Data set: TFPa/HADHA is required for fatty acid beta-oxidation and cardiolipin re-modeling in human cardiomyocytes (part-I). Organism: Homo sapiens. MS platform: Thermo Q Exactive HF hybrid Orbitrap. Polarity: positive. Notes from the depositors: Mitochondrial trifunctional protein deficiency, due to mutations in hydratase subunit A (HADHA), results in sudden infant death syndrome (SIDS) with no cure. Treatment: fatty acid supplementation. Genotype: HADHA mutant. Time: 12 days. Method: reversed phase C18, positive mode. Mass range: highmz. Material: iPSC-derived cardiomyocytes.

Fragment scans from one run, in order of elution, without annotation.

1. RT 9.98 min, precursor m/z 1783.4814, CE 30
      m/z     Abund
  78.6195        87
  82.6981        66
  87.9036        66
  87.9215        65
  95.5516        86
  97.6831        88
 333.1130        84
 852.7057        99
 877.7220       480
 878.7277       521
 901.7209       112
 902.7197       156
 927.7434      1000
 928.7471       862
 953.7540       685
 954.7543       805
 976.5842        84
1455.5375        81

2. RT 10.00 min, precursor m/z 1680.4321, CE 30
      m/z     Abund
  71.0208       126
  99.5296        96
 182.3522       105
 304.1901       144
 304.2254       221
 313.6967       128
 684.7380       115
 851.7092       905
 852.7181      1000
 877.7189       429
 878.7149       554

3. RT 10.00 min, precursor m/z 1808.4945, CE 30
      m/z     Abund
  73.9222       103
 101.0941       111
 116.3835       107
 140.8304       122
 196.8522       107
 304.2007       548
 710.7542       153
 852.7047       153
 877.7090       199
 878.7260       246
 887.9285       125
 903.7374       235
 927.7306       641
 928.7344       245
 953.7601       984
 954.7541      1000

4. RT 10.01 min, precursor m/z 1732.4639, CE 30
      m/z     Abund
  95.0852        41
 304.2287       109
 595.4655        30
 597.4837        41
 602.5264        31
 621.4957        30
 623.4962        31
 713.7997        33
 851.7098       239
 852.7136       219
 877.7266      1000
 878.5443        37
 878.7281       939
 903.7414       473
 904.7457       396

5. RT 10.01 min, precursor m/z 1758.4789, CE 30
      m/z     Abund
  81.0701       144
  83.0855        54
  93.0698        48
  95.0856       131
 109.1016        43
 304.2012       159
 304.2372        43
 601.5154        63
 621.4853        46
 623.4988       168
 624.5018        48
 710.7754        40
 877.7283       797
 878.7284       771
 903.7405       943
 904.7451      1000
1572.4957        49
1741.5178        42

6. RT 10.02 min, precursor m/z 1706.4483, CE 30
      m/z     Abund
 145.2568        75
 163.5184        73
 176.7325        86
 260.6539        96
 294.6649        74
 304.2129       414
 597.4795       129
 851.7027       784
 852.7135       678
 877.7274      1000
 878.7229       900
 896.5057        87
 903.7346       126

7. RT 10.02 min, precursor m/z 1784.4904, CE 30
      m/z     Abund
  81.0698        30
 100.4121        33
 304.1957        57
 601.5186        44
 621.4766        32
 623.4981        38
 877.7192        42
 878.7185        40
 902.7217        41
 903.7406      1000
 927.7479        39
 928.7380       140
 929.7433        55
 954.7542        99
 955.7501        35
 971.2453        33

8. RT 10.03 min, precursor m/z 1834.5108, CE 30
      m/z     Abund
  73.5458        91
  79.9821        85
  91.4428        87
 111.4966        86
 116.5093        88
 153.4660        80
 209.6020        84
 304.2111       477
 308.8162        89
 399.4618        82
 903.7343       442
 904.7299       420
 953.7568       961
 954.7596      1000
 955.4757        91
 979.7657       450
 980.7684       415
1419.6278        99

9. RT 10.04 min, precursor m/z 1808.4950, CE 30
      m/z     Abund
 132.6449        78
 304.1928       170
 339.9644        80
 532.0108        76
 621.4808        96
 710.7540       121
 851.6971        82
 877.7134       361
 878.7187       254
 903.7360       340
 904.7444       264
 927.7451       576
 928.7389       711
 953.7620       854
 954.7571      1000
 979.7657       143
 980.7618       113
1452.5448        80

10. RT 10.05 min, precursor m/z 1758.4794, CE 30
      m/z     Abund
  81.0696        77
  95.0852        52
 120.7600        45
 304.2029       323
 423.1222        46
 460.2822        52
 579.8841        57
 595.6554        53
 622.5034        53
 623.5002        62
 713.6780        72
 829.0773        56
 877.7226       744
 878.7272       784
 903.7424      1000
 904.7461       814
1009.4470        54
1324.9192        58

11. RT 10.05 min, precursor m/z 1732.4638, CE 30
      m/z     Abund
  96.7627        78
 139.0101        91
 147.9075        71
 304.2144       346
 450.8759        72
 471.1806        72
 710.6667       101
 851.7051        82
 852.7127       126
 877.7272       921
 878.7328      1000
 903.7395       583
 904.7443       510

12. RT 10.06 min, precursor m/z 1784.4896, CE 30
      m/z     Abund
  81.0702        42
 112.2819        38
 205.0264        34
 241.4291        40
 302.0782        35
 304.2234        94
 536.9828        35
 586.6891        36
 617.9954        36
 877.7245       119
 878.7268        42
 901.7314        47
 903.7405      1000
 927.7404        62
 928.7394       204
 929.7469       235
 954.7507       144
1651.2550        40

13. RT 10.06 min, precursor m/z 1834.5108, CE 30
      m/z     Abund
  74.7550        61
  80.0807        68
  82.7627        62
 118.7396        75
 127.9739        77
 135.1163        65
 304.1941       211
 877.7285       114
 878.7357       122
 903.7341       631
 904.7439       537
 927.7545        98
 930.7569        85
 953.7561       966
 954.7602      1000
 979.7700       663
 980.7746       585

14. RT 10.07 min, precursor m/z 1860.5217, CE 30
      m/z     Abund
  95.0854        85
 115.6154        61
 188.9040        60
 304.1602        63
 304.2238       165
 353.9714        59
 439.9642        52
 455.5049        55
 903.7364       462
 927.7385        62
 928.7346       193
 929.7437       337
 953.7617       417
 954.7545       128
 979.7693      1000
1005.7870       209
1560.8837        69
1821.2120        61

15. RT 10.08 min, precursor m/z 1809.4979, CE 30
      m/z     Abund
  81.0696        77
 199.8936        80
 226.8448        78
 304.1989       489
 649.5220        90
 877.7195       489
 878.7210       346
 901.7181        80
 903.7357       501
 904.7443       354
 927.7446       739
 928.7454       766
 953.7607       887
 954.7615      1000
 979.7663       326
 980.7747       169
1126.9141        82
1285.2909        83

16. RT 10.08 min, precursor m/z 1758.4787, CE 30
      m/z     Abund
  93.0703        60
 105.8610        57
 109.1020        64
 119.2366        55
 137.8642        61
 148.7239        55
 289.4137        59
 304.1949       249
 413.2598        53
 710.7509       100
 851.7140        65
 877.7236       701
 878.7254       663
 903.7430      1000
 904.7461       840
 929.7501       274
 930.7595       214
1343.5732        73

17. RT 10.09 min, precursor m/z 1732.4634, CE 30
      m/z     Abund
  73.7348        78
 139.5730        89
 304.2213       547
 512.4976       106
 585.6731        97
 713.7746       136
 851.7037       207
 852.7042       386
 877.7250      1000
 878.7270       996
 903.7352       532
 904.7360       587
 930.7450       154
 984.2507       107
1302.0912       108

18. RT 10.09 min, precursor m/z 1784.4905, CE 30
      m/z     Abund
  81.0699        51
  84.0632        31
 304.2286        83
 333.1268        32
 550.3908        38
 621.4850        39
 623.5018        50
 711.4142        45
 877.7275       296
 878.7319        44
 903.7405      1000
 927.7445        52
 928.7385       118
 929.7571       579
 951.6194        38
 953.7672        38
 954.7524        46
 980.7701        35

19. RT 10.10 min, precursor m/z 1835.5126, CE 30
      m/z     Abund
 101.1057        66
 110.5204        83
 206.4696        83
 304.2184       404
 647.5093        84
 877.7195       151
 878.7286        86
 903.7318       488
 904.7309       467
 927.7315       379
 928.7329       339
 929.7510       354
 930.7518       132
 953.7535       950
 954.7579      1000
 979.7647       554
 980.7750       672
1572.9375        79

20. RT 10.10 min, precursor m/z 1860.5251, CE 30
      m/z     Abund
  80.2959       122
 102.9202       126
 105.1498       138
 106.3182       152
 127.0764       143
 290.6906       146
 304.1928       349
 304.2321       262
 371.8413       138
 773.1055       146
 903.7375       271
 904.7439       230
 929.7476       760
 930.7540       513
 953.7540       599
 954.7504       931
 979.7706      1000
 980.7647       887

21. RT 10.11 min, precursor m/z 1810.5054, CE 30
      m/z     Abund
  81.0700        47
 127.9390        44
 155.9550        47
 204.3869        46
 251.7762        46
 304.1817        87
 304.2242       269
 877.7220        72
 878.7306        84
 890.0232        51
 903.7375       833
 904.7473       159
 928.7412       206
 929.7567      1000
 954.7598       292
 955.7610       102
 978.6959        48
 980.7667        73

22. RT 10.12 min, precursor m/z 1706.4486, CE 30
      m/z     Abund
  95.0863       115
 175.6561       101
 222.8633       120
 303.1937       106
 304.1911       193
 304.2245       280
 603.0252       128
 825.6859       132
 826.7037       129
 851.7084       976
 852.7133       866
 877.7339       849
 878.7277      1000
 903.7289       724
 904.7383       674
1032.1222       137
1184.5087       120
1446.1023       142

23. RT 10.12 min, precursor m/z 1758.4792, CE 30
      m/z     Abund
  83.0854        56
  84.2808        51
  90.1836        50
  95.0857        63
 207.3760        57
 304.1856       103
 304.2248       230
 342.8351        46
 621.4864        86
 710.7808        62
 851.7061       286
 852.6990        99
 877.7248       696
 878.7293       763
 903.7432      1000
 904.7458       954
 929.7617       524
 930.7590       550

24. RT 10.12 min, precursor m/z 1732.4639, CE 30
      m/z     Abund
  71.5479        42
 112.2503        52
 124.2736        47
 229.0276        55
 304.2267       181
 621.4945        52
 710.7352        57
 826.6967        71
 851.7129       454
 852.7143       454
 877.7235       621
 878.7273       493
 903.7432       776
 904.7447      1000
 929.7542       195
 930.7577       179
1480.0645        64

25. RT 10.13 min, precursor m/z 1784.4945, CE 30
      m/z     Abund
  81.0699        57
 100.4117        45
 104.2436        38
 105.5413        39
 122.3007        47
 134.6066        39
 140.1111        38
 290.6588        40
 304.1934       125
 304.2346        85
 316.4592        42
 736.9550        40
 877.7322       329
 878.7299       357
 903.7403       958
 904.7446      1000
 929.7521       601
 930.7587       587

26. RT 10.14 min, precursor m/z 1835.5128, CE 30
      m/z     Abund
  75.1070       133
  80.4165       104
 105.3891       120
 121.6629       120
 147.5719       104
 304.2005       444
 764.1548       109
 903.7374       543
 904.7398       254
 927.7335       210
 953.7621      1000
 954.7604       901
 979.7599       255
 980.7745       435
1316.4218       121

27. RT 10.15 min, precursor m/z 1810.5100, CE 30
      m/z     Abund
  82.2396        46
  91.4306        47
 223.0952        57
 304.2067       311
 345.0538        56
 710.7662        70
 802.3204        61
 903.7432       857
 904.7430       672
 929.7613       937
 930.7648      1000
 955.7559        77
1108.2994        65
1299.9675        60
1334.3629        65

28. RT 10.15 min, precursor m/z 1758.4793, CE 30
      m/z     Abund
  81.0701       102
  93.0701        64
  93.5572        63
  95.0855        95
 251.4175        61
 304.2000       340
 384.5467        52
 851.7034       354
 852.7116       405
 877.7252       772
 878.7294       709
 903.7411      1000
 904.7473       885
 929.7564       919
 930.7581       972
1212.9672        70

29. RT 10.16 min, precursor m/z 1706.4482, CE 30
      m/z     Abund
 106.7201       104
 137.3047       114
 156.1585       118
 219.1965       126
 234.1376       125
 304.1923       304
 570.2589       117
 710.7269       205
 851.7025       844
 852.7073       690
 877.7242      1000
 878.7324       937
 903.7335       169
 904.7477       228
1112.0516       125
1359.2043       163
1429.5033       150
1470.9435       132

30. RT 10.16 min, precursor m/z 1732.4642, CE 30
      m/z     Abund
  77.2944        61
  81.0700        72
  95.0853        92
 113.4160        62
 304.2221       275
 518.8177        75
 851.7051       347
 852.7041       371
 877.7245       627
 878.7278       460
 903.7413       700
 904.7444      1000
 929.7501       109
 930.7486       104
 994.3021        71
1160.3975        91
1632.4492        71

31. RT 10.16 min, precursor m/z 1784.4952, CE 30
      m/z     Abund
  95.0857        83
 304.2147       296
 312.5119        66
 316.3196        58
 607.7187        60
 710.7585        61
 877.7265       586
 878.7318       561
 903.7396       660
 904.7454       802
 929.7578       964
 930.7603      1000
 955.7646       261
 956.7695       248

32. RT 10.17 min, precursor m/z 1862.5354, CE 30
      m/z     Abund
  95.0855        63
 119.4806        59
 121.0524        58
 217.9007        61
 228.3352        68
 267.5380        62
 304.2277       208
 331.1148        59
 468.6985        65
 710.7228        74
 929.7583       683
 930.7612       135
 953.7501       146
 954.7530       318
 955.7731      1000
1157.0615        73

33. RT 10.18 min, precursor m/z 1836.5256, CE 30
      m/z     Abund
  93.0691        46
  95.0852        47
 164.6524        34
 250.1449        40
 304.1955       160
 393.9233        39
 502.9211        38
 647.4948        47
 659.6989        41
 674.7872        41
 903.7318       183
 904.7381       179
 929.5731        49
 929.7571      1000
 930.7582       833
 955.7849       269
 956.7806       319
1688.6971        41

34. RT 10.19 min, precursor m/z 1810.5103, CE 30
      m/z     Abund
  81.0702        64
  95.0856        60
 118.5121        39
 304.1901        70
 304.2295       107
 627.5421        37
 649.5176        49
 711.9500        45
 877.7173       175
 878.7243       191
 903.7394       788
 904.7417       662
 929.7563       923
 930.7608      1000
 954.7522        63
 955.7703       506
 956.7784       511
1709.4395        38

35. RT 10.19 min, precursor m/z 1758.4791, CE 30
      m/z     Abund
  81.0700        35
  95.0859        38
 100.3899        38
 182.8985        38
 207.6099        40
 304.2033       161
 481.7767        35
 680.0100        34
 710.7272        51
 851.7015        64
 852.7147        81
 877.7242       635
 878.7271       621
 903.7422       787
 904.7441      1000
 929.7555       315
 930.7603       320
1103.1614        40

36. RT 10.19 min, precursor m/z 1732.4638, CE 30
      m/z     Abund
  76.3155        49
  79.6568        44
 106.7389        50
 119.5880        50
 165.3232        44
 191.2002        47
 304.2264       187
 418.5778        53
 851.7031        67
 852.7081        98
 877.7229      1000
 878.7311       905
 903.7402       218
 904.7375       223
 923.3522        48
1248.1259        54
1594.6068        53

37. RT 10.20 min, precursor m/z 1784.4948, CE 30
      m/z     Abund
  81.0700        69
  83.0854        59
 304.2248       214
 575.5004        45
 621.4844        63
 647.5018        79
 648.5065        54
 649.5145        47
 673.5175        51
 713.9051        55
 877.7237       544
 878.7291       670
 903.7390       944
 904.7462       915
 929.7550       874
 930.7599      1000
 955.7597        47
 956.7589        54

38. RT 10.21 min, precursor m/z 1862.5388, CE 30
      m/z     Abund
  77.4251        40
 122.6175        42
 155.2030        41
 174.6387        43
 299.3342        46
 304.2081       258
 510.1039        46
 710.5778        47
 711.4404        75
 770.9303        50
 929.7610       740
 930.7625       667
 955.7709       973
 956.7722      1000
 981.7783        56
1597.8842        52

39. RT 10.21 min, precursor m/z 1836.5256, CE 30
      m/z     Abund
  81.0701        97
  83.0856        51
  91.0545        34
  95.0856       113
 107.0852        34
 135.1171        33
 304.2033       148
 599.5013        33
 625.5279        34
 647.5002        52
 648.5060        36
 673.5163        60
 903.7400       425
 904.7442       450
 929.7566      1000
 930.7603       938
 955.7684       716
 956.7733       793

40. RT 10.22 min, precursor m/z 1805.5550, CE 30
      m/z     Abund
  81.0700       177
  83.0857       197
  95.0855       272
 156.5156       177
 269.2242       220
 287.2371       194
 304.2010       753
 304.2367       252
 440.3401       193
 574.1267       180
 577.5167      1000
 578.5239       292
 593.9538       185
 599.5071       244
 625.5170       383
 626.5214       365
 710.7051       235
1559.6241       180

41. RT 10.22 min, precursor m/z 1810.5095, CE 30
      m/z     Abund
  81.0699        97
  93.0700        63
  95.0857        99
 109.1017        46
 304.1929        56
 599.4980        91
 621.4850        66
 625.5189        71
 647.4991       116
 648.5065        70
 877.7286       129
 878.7256       105
 903.7423       846
 904.7440       775
 929.7576      1000
 930.7601       991
 955.7744       188
 956.7779       270

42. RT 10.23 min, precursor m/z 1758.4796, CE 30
      m/z     Abund
  85.1012        32
  95.0855        84
 304.2174       102
 599.4978        93
 621.4844        96
 622.4873        83
 647.5012        55
 877.7253       803
 878.7283       766
 903.7420      1000
 904.7436       981

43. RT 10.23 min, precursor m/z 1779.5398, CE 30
      m/z     Abund
  81.0697       221
  83.0855       169
  95.0858       244
 161.8738       157
 203.1798       228
 269.2249       189
 287.2365       198
 292.9728       141
 304.1977       809
 551.5117       191
 577.5161      1000
 578.5232       607
 599.5043       286
 603.5371       172
 620.0302       160
 625.5192       302
 713.7529       205
 760.2637       163

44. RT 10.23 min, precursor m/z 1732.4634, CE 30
      m/z     Abund
  72.8884        47
 111.9146        50
 304.2194       250
 467.3013        55
 551.5007        51
 711.9355        72
 877.7248      1000
 878.7259       912
 903.7350        89
 904.7345        91
 951.9841        57

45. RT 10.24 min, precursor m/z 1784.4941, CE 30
      m/z     Abund
  81.0699        47
  95.0853        46
 100.4113        37
 313.2740        31
 577.5209        37
 599.5000        58
 600.5041        47
 621.4873        79
 622.4858        45
 647.4989        73
 648.5002        38
 877.7267       193
 878.7281       209
 903.7411      1000
 904.7449       936
 929.7565       309
 930.7612       272

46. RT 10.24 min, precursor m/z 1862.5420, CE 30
      m/z     Abund
  70.4072        59
  87.5895        48
 115.4093        65
 119.4336        55
 129.0814        52
 151.8679        47
 304.1947       217
 552.9655        58
 903.7291        59
 929.7607       816
 930.7578       820
 955.7744       875
 956.7736      1000
 981.7962        68
 982.7883        82
1151.2981        63
1387.9225        73

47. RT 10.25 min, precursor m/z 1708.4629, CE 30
      m/z     Abund
  76.3432        69
  98.8274        68
 168.7593        84
 261.6133        77
 304.2010       568
 713.8137       114
 828.7092       107
 903.7376       819
 904.7453      1000
 929.7546       504
 930.7560       612
1030.1732        96
1621.2997        98

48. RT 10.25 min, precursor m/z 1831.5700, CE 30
      m/z     Abund
  81.0699      1000
  83.0854       363
  93.0701       360
  95.0856       655
 105.0698       307
 111.1172       300
 133.1018       324
 304.1941       916
 304.2307       528
 320.3449       322
 339.2856       310
 577.5182       412
 603.5345       570
 604.5405       340
 625.5106       319
 626.5110       353
 651.5303       382
 710.7446       308

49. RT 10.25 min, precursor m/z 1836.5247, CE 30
      m/z     Abund
  81.0698        80
  83.0855        56
  95.0855        58
 304.2123        94
 625.5095        69
 647.4975        90
 903.7454       253
 904.7429       240
 929.7581      1000
 930.7601       938
 955.7729       312
 956.7736       398

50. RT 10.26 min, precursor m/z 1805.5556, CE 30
      m/z     Abund
  81.0698       393
  83.0853       307
  95.0853       746
  97.1010       227
 105.0701       245
 133.1008       373
 269.2255       250
 287.2373       362
 304.2241      1000
 339.2877       265
 577.5176       878
 578.5244       468
 603.5351       447
 604.5405       235
 625.5143       317
 626.5242       334
 713.6588       344
1438.9603       250

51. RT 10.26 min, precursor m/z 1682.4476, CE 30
      m/z     Abund
 107.8701        63
 134.5548        62
 151.2858        70
 158.0297        69
 200.0795        90
 304.1921       144
 304.2315       125
 318.9830        59
 345.0608        69
 467.5573        68
 575.1140        66
 801.6935       103
 828.7100        80
 877.7213       646
 878.7324       642
 903.7418       998
 904.7432      1000
1412.0469        83

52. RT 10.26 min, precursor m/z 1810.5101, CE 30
      m/z     Abund
  81.0699        82
  83.0856        41
  93.0696        40
  95.0854       118
 103.4137        37
 109.1012        33
 304.1958        43
 625.5155        37
 647.5007       136
 648.5040        32
 903.7408       870
 903.9478        37
 904.5549        31
 904.7434       766
 929.7570       911
 930.7593      1000
 955.7721        40
 956.7707        84

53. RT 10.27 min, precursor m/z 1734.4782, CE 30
      m/z     Abund
  81.0696        33
  95.0859        39
 103.3026        33
 304.2122       171
 433.5860        32
 599.5006        42
 647.5001        90
 648.5063        42
 827.7183       175
 828.7077       120
 853.7186        57
 854.7250       124
 903.7379       400
 904.7437       371
 929.7548       920
 930.7595      1000
 956.7669        53
1249.1931        30

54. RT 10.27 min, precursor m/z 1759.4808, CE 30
      m/z     Abund
  74.2674        47
  75.3464        46
  78.1250        46
  81.0698        57
  95.0857        67
 109.6710        49
 142.1676        47
 176.4612        45
 287.0646        46
 304.1987       311
 564.4977        56
 599.4946        94
 621.4860       104
 877.7208       716
 878.7289       751
 903.7422       954
 904.7434      1000

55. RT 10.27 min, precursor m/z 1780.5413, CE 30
      m/z     Abund
  76.0073       311
  81.0699       304
  91.0543       349
  95.0855       486
 121.1012       466
 136.8662       272
 143.0632       264
 190.4748       267
 304.2210      1000
 577.5183       583
 601.0770       257
 669.7460       306
 710.7456       357
 875.0629       351
1007.5507       272
1244.7633       316

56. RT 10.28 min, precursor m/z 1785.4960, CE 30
      m/z     Abund
  83.0855        31
  95.0854        34
 304.2121       142
 599.5009        47
 621.4882        86
 647.5044        44
 648.4884        32
 877.7296       156
 878.7258       181
 903.7420       891
 904.7447      1000
 929.7589       226
 930.7640       253

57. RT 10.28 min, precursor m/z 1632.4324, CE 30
      m/z     Abund
  70.2716       166
 101.7079       145
 104.2199       141
 112.5318       144
 126.6558       119
 127.6642       130
 158.4122       130
 207.5393       135
 225.0185       137
 304.1915       320
 304.2296       380
 713.5909       183
 713.7191       150
 765.0177       148
 827.7150       961
 828.7185      1000
 854.7130       186
1045.6514       169

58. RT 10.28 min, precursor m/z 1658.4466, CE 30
      m/z     Abund
  74.7272       108
  88.2115       119
 119.6061       114
 147.5852       106
 151.6913       128
 199.3450       138
 284.6603       129
 304.1949       469
 503.0739       131
 827.7095       673
 828.7048       575
 853.7192      1000
 854.7304       882

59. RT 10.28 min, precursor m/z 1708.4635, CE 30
      m/z     Abund
  81.0698        41
  95.0853        32
 304.2181       123
 577.5082        31
 599.5074        31
 647.4985        68
 648.5023        34
 827.7112       171
 828.7106       158
 877.7209       105
 878.7211        82
 903.7413       809
 904.7441      1000
 929.7587       285
 930.7591       329

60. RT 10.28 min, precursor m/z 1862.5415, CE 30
      m/z     Abund
  81.0698        61
  95.0857        59
 146.2157        52
 149.6684        48
 262.6115        50
 304.1976       219
 304.2324        52
 733.0447        53
 903.7522       137
 904.7358       172
 929.7576       647
 930.7620       663
 955.7720       859
 956.7756      1000
 981.7798       286
 982.7823       281
1388.3993        56
1572.3901        53

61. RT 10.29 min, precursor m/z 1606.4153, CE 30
      m/z     Abund
  89.8915       123
 102.8363       130
 132.8557       125
 151.2605       115
 304.2084       847
 657.8171       127
 713.7308       190
 801.6945       510
 802.6940       152
 827.7059       710
 828.7115      1000

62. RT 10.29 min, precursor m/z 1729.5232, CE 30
      m/z     Abund
  78.0805       190
  85.6682       234
  93.0117       233
 110.5507       206
 190.5877       296
 241.3358       215
 242.4647       233
 269.2271       238
 304.1957       521
 339.2870       271
 443.9669       240
 503.2301       214
 529.4749       220
 549.4885       410
 603.5306      1000
 710.7756       310

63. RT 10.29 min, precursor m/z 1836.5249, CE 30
      m/z     Abund
  81.0697        50
  95.0857        47
  95.5196        31
 103.4132        32
 109.1013        37
 121.1009        30
 304.2011       122
 427.0311        33
 625.5146        37
 626.5184        35
 647.4998        58
 648.5112        45
 903.7353       143
 904.7276       155
 929.7575       961
 930.7591      1000
 955.7757       201
 956.7814       215

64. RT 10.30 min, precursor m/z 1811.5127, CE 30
      m/z     Abund
  74.7032        60
  81.0701        58
  95.0855        56
 129.0354        54
 131.1433        54
 207.6823        66
 258.0502        71
 304.2097       375
 489.0825        66
 647.4948        99
 713.6852        95
 903.7416       953
 904.7475       713
 929.7568      1000
 930.7616       924
 946.3807        78
1204.5848        72
1249.2468        64

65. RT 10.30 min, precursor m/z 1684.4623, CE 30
      m/z     Abund
  82.8958        33
  94.9662        31
  95.0856        38
 115.9559        31
 304.1874        68
 304.2270       133
 549.4905        50
 571.4670        41
 827.7057       154
 828.7099       176
 853.7272      1000
 854.7281       968
 879.7406       282
 880.7418       330

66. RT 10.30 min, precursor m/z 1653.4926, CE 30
      m/z     Abund
  85.3161       182
 184.3900       225
 259.3907       194
 304.2014      1000
 442.3020       222
 523.4625       237
 549.4897       416
 683.1551       238
 711.6039       248
1647.9978       239

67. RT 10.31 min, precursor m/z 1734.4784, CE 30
      m/z     Abund
  81.0700        30
  95.0856        36
 304.2053       117
 599.5026        34
 625.5239        31
 647.4984        94
 648.5052        35
 827.7096       163
 828.7075       112
 853.7307       125
 854.7264       161
 903.7447       483
 904.7431       490
 929.7568       909
 930.7603      1000
 955.7692        39
 956.7692        37

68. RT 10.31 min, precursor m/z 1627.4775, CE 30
      m/z     Abund
  81.7517       274
  82.3431       271
  86.6136       248
  87.9707       289
 144.2819       285
 281.4352       293
 304.2279      1000
 365.9754       300
 404.8667       311
 424.8650       286
 512.4146       321
 713.6039       389
 713.7225       411

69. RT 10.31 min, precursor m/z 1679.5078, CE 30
      m/z     Abund
  81.0700       212
  83.0855       149
  95.0851       171
  96.0354       156
 121.1017       188
 304.2185       448
 316.1807       161
 357.3541       169
 478.6275       152
 518.4921       161
 549.4864       926
 550.4936       772
 575.5055      1000
 576.5107       243
 577.5188       685
 603.5339       241
 710.7950       219
 977.2521       181

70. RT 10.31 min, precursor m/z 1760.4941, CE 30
      m/z     Abund
  81.0701        39
  95.0852        37
 304.2043       162
 647.4990        44
 713.4762        37
 853.7231       259
 854.7313       233
 903.7319       132
 904.7430       130
 929.7565       914
 930.7605      1000
 955.7769       238
 956.7770       339

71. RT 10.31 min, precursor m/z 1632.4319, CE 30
      m/z     Abund
 150.3985        61
 154.0311        49
 163.6869        62
 304.1885       165
 304.2310       235
 441.5426        52
 827.7106      1000
 828.7136       976
 853.7223       120
 854.7255       248

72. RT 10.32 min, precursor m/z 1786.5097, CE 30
      m/z     Abund
 159.5779        50
 196.4157        52
 222.3899        48
 298.4665        60
 304.1913        98
 304.2289        94
 853.7224        85
 854.7345        91
 879.7416       226
 880.7457       240
 929.7568       591
 930.7617       602
 955.7723       842
 956.5617        54
 956.7748      1000
 981.7824       207
 982.7906       366
1498.1584        54

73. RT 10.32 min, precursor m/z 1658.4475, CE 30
      m/z     Abund
  83.0856        31
  95.0855        87
 109.1012        36
 304.2228       110
 549.4838        46
 571.4666        44
 713.6750        34
 827.7106       606
 828.7133       547
 853.7260       936
 854.5531        35
 854.7281      1000
 879.7500        32

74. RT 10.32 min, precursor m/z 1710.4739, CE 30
      m/z     Abund
  81.0700        61
  95.0856        69
  97.7453        32
 304.2200        47
 575.5033        65
 597.4863        99
 853.7255       692
 879.7413      1000
 904.7416        66
 905.7527       108
